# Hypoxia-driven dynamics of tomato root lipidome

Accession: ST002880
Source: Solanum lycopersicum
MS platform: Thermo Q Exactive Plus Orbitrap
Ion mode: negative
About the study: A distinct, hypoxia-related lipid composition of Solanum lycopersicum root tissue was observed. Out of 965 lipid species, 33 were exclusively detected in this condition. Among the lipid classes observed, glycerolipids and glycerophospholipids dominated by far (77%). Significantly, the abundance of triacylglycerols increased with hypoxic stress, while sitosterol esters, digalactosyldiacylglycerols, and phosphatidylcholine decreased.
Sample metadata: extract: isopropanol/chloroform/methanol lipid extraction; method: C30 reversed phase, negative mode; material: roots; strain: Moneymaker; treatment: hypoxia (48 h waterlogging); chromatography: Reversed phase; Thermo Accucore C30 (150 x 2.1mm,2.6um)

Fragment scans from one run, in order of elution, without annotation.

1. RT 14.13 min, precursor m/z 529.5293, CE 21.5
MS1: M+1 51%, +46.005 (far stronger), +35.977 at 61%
(219.130,1)
(223.206,2)
(240.233,4)
(241.217,4)
(244.266,3)
(266.249,13)
(270.282,6)
(282.243,3)
(288.293,1)
(305.319,1)
(481.513,2)
(497.507,3)
(499.522,6)
(529.533,100)

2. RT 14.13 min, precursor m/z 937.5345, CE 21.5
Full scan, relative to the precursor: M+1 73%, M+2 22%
(71.093,7)
(71.098,12)
(71.102,9)
(72.045,4)
(100.926,5)
(100.932,20)
(115.919,52)
(119.868,3)
(158.974,100)
(262.708,4)
(312.093,4)
(312.785,4)
(359.690,5)
(484.170,4)
(749.408,4)
(764.681,4)

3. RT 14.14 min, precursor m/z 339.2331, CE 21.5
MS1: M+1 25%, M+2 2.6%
(163.111,4)
(339.233,100)

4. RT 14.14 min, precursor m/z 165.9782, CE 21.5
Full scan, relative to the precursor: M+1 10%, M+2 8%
(57.974,1)
(101.915,1)
(102.098,1)
(134.006,1)
(145.101,1)
(164.007,1)
(165.978,100)

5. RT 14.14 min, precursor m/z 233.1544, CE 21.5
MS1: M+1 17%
(55.039,1)
(83.049,1)
(113.084,1)
(188.942,1)
(233.154,100)

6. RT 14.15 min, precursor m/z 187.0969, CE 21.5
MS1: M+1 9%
(59.012,4)
(98.047,3)
(115.920,3)
(125.096,53)
(126.099,3)
(142.897,8)
(143.070,3)
(143.898,7)
(145.094,2)
(158.892,8)
(159.893,15)
(169.086,2)
(187.097,100)

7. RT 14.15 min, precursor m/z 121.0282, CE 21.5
(56.968,4)
(94.028,4)
(121.028,100)

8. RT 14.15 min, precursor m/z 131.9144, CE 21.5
(99.924,6)
(100.932,6)
(115.919,100)

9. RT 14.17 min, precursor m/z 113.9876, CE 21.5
(68.994,100)
(69.998,80)
(97.930,19)
(113.988,17)

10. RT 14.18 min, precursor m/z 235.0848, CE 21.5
(89.924,23)
(90.932,60)
(102.932,33)
(103.919,33)
(106.927,32)
(128.984,32)
(145.016,100)
(146.959,77)
(173.011,29)
(178.039,38)

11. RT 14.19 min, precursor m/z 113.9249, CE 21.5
(68.994,64)
(69.998,59)
(97.930,13)
(113.925,100)

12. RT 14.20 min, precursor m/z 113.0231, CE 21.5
(68.994,100)

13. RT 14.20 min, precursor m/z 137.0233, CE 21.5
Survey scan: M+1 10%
(89.898,9)
(93.033,100)
(108.020,15)
(137.023,100)

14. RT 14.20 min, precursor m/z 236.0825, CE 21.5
(68.893,100)
(91.930,9)
(103.919,8)
(107.925,3)
(145.929,4)
(174.008,8)
(176.025,31)
(178.040,36)
(200.878,4)
(236.083,9)

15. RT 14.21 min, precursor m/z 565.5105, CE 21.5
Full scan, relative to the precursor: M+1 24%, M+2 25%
(63.080,11)
(69.910,100)
(225.272,10)

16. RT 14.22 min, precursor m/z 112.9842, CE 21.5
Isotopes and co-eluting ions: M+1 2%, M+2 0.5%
(68.994,100)
(112.984,9)

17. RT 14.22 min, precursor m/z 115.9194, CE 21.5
(99.924,11)
(115.919,100)

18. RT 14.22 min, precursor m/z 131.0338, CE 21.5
(59.012,9)
(85.064,12)
(87.044,37)
(88.942,7)
(98.938,8)
(99.925,33)
(113.925,100)
(131.034,25)

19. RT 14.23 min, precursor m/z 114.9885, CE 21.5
(68.994,30)
(71.049,3)
(97.930,14)
(99.924,100)

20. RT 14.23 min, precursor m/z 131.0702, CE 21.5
(59.012,10)
(80.915,9)
(85.065,10)
(87.044,57)
(99.924,28)
(113.925,100)
(131.070,41)

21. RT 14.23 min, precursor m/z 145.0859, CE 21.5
(83.049,5)
(99.924,4)
(100.932,37)
(101.059,6)
(101.932,4)
(115.919,100)
(116.919,11)
(116.927,4)
(145.086,3)

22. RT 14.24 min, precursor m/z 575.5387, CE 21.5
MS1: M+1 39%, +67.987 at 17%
(529.533,100)

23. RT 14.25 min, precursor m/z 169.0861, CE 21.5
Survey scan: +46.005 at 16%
(69.965,16)
(69.970,58)
(71.049,12)
(97.064,12)
(125.059,14)
(125.096,100)
(169.086,53)

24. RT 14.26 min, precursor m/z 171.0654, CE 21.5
(99.080,12)
(109.065,15)
(127.075,100)
(127.111,22)
(171.065,57)

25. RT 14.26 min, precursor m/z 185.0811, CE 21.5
(56.003,12)
(58.032,11)
(70.918,59)
(72.966,10)
(123.080,17)
(125.096,15)
(140.899,58)
(141.091,100)
(156.894,55)
(185.081,77)

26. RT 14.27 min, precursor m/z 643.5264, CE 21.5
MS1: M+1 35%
(68.994,13)
(112.984,100)

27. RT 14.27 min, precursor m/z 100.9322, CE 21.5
(99.924,33)
(100.925,29)
(100.932,100)
(100.966,2)

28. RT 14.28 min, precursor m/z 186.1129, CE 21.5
(68.914,87)
(81.946,3)
(125.096,49)
(142.897,6)
(158.892,11)
(169.087,4)
(180.204,4)
(186.113,100)

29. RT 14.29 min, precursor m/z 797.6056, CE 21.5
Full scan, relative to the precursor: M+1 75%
(81.956,5)
(241.217,30)
(288.293,75)
(466.296,6)
(737.583,100)

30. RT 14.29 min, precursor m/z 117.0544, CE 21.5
(73.028,6)
(99.924,100)
(100.924,14)

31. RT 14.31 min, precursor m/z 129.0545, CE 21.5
(71.068,100)
(71.071,20)
(85.028,41)
(99.924,66)
(129.054,38)

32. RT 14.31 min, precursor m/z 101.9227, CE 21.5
(99.924,100)
(101.923,62)

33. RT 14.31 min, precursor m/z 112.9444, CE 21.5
(68.994,100)

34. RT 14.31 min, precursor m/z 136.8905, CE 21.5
(68.024,4)
(93.033,38)
(123.082,4)
(136.891,100)

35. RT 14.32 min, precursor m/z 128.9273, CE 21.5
(51.048,24)
(66.046,28)
(71.091,51)
(71.096,77)
(71.100,58)
(85.028,79)
(99.924,100)
(101.023,24)
(106.944,31)

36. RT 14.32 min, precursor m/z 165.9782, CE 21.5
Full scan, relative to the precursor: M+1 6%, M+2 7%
(57.974,1)
(70.095,6)
(165.978,100)

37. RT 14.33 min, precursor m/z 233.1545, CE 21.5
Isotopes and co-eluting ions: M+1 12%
(71.092,4)
(83.048,1)
(111.067,1)
(188.943,2)
(193.793,1)
(233.154,100)

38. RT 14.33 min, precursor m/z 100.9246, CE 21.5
(99.924,35)
(100.925,32)
(100.932,100)
(100.966,1)

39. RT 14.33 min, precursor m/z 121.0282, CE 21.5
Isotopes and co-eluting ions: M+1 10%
(93.002,3)
(94.028,8)
(121.028,100)

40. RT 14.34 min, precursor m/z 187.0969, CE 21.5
(68.982,12)
(68.986,45)
(99.924,4)
(100.867,2)
(125.096,47)
(126.100,3)
(142.897,7)
(143.070,3)
(143.898,12)
(157.931,3)
(158.892,11)
(159.882,3)
(159.892,13)
(187.097,100)

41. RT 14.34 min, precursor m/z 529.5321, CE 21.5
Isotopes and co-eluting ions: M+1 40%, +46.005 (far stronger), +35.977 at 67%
(71.042,3)
(118.862,1)
(123.151,1)
(223.207,2)
(240.233,4)
(241.217,3)
(244.266,3)
(266.249,15)
(270.282,5)
(282.244,3)
(305.319,1)
(481.511,1)
(484.190,1)
(497.507,3)
(499.521,6)
(529.533,100)

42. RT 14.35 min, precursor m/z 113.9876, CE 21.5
(68.994,100)
(69.998,79)
(97.930,20)
(113.988,16)

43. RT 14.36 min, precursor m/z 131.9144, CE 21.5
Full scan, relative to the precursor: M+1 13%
(99.924,6)
(100.932,7)
(115.919,100)

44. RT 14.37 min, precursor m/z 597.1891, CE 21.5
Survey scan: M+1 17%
(100.932,22)
(112.984,11)
(115.919,35)
(158.975,100)
(370.312,5)
(501.520,5)

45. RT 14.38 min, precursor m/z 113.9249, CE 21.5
(59.049,2)
(68.994,51)
(69.998,44)
(97.930,12)
(113.925,100)

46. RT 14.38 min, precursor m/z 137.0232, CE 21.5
(93.033,100)
(137.023,82)

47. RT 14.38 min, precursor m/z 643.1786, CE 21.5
(68.994,13)
(100.932,10)
(112.984,100)
(115.919,22)
(158.975,48)

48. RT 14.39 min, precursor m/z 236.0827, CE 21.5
(51.966,9)
(55.080,9)
(57.071,8)
(62.939,9)
(76.949,7)
(91.930,27)
(103.919,32)
(145.929,8)
(174.008,23)
(176.025,100)
(178.040,94)
(236.083,19)

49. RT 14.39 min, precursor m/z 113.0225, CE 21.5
(68.994,100)

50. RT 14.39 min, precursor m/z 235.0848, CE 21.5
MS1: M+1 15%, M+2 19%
(67.904,20)
(89.924,21)
(90.932,59)
(102.933,20)
(103.919,29)
(106.927,39)
(128.984,29)
(145.016,100)
(146.959,50)
(173.011,35)
(219.169,38)

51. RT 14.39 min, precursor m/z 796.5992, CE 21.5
(116.986,3)
(241.217,32)
(287.286,72)
(288.292,13)
(466.294,7)
(621.512,4)
(713.548,4)
(732.620,3)
(736.576,100)
(737.585,23)
(794.464,3)

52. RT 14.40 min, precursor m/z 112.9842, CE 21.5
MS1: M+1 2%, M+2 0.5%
(68.994,100)
(112.984,10)

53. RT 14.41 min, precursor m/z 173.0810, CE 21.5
(51.070,3)
(59.012,10)
(70.070,10)
(70.074,23)
(99.924,12)
(111.080,45)
(115.919,11)
(116.927,9)
(127.111,4)
(129.055,5)
(129.091,5)
(173.081,100)

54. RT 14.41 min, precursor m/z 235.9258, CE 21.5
(53.075,10)
(84.969,10)
(91.930,19)
(103.919,35)
(105.997,11)
(174.009,35)
(176.024,74)
(178.040,100)
(190.927,11)

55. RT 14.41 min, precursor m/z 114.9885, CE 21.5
(68.994,23)
(97.930,11)
(99.924,100)

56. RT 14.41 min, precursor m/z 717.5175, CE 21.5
(113.981,3)
(255.233,25)
(256.236,28)
(257.240,20)
(258.243,7)
(279.233,65)
(280.236,100)
(281.239,78)
(282.242,26)
(329.738,4)
(391.226,12)
(404.652,4)
(454.287,9)
(455.290,7)
(593.026,5)
(671.466,22)
(717.517,96)

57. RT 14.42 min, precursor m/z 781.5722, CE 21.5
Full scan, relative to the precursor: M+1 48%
(137.968,4)
(169.880,4)
(241.217,28)
(288.260,6)
(288.293,96)
(389.955,4)
(394.813,4)
(440.260,3)
(471.038,4)
(622.467,4)
(781.574,100)

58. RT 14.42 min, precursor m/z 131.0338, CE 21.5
(85.064,15)
(87.044,38)
(99.924,21)
(113.925,100)
(131.034,15)

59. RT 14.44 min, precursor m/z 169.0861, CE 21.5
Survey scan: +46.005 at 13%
(71.049,10)
(97.065,10)
(125.059,8)
(125.096,100)
(169.086,38)

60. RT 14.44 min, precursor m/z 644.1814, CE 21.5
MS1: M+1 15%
(100.932,22)
(101.932,12)
(112.984,49)
(115.920,56)
(116.919,10)
(158.975,100)
(159.975,41)
(353.154,9)
(400.815,9)

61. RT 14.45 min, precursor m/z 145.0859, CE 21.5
(83.049,4)
(99.924,3)
(100.932,52)
(101.059,6)
(101.932,5)
(115.919,100)
(116.919,11)
(116.927,4)

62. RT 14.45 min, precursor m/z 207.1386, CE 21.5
(63.907,4)
(64.914,4)
(68.062,4)
(71.093,7)
(71.098,15)
(71.101,10)
(71.949,4)
(81.018,4)
(162.892,16)
(162.981,19)
(164.894,7)
(174.860,10)
(207.139,100)

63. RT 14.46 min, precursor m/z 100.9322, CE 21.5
(99.924,38)
(100.897,1)
(100.925,31)
(100.932,100)
(100.965,1)
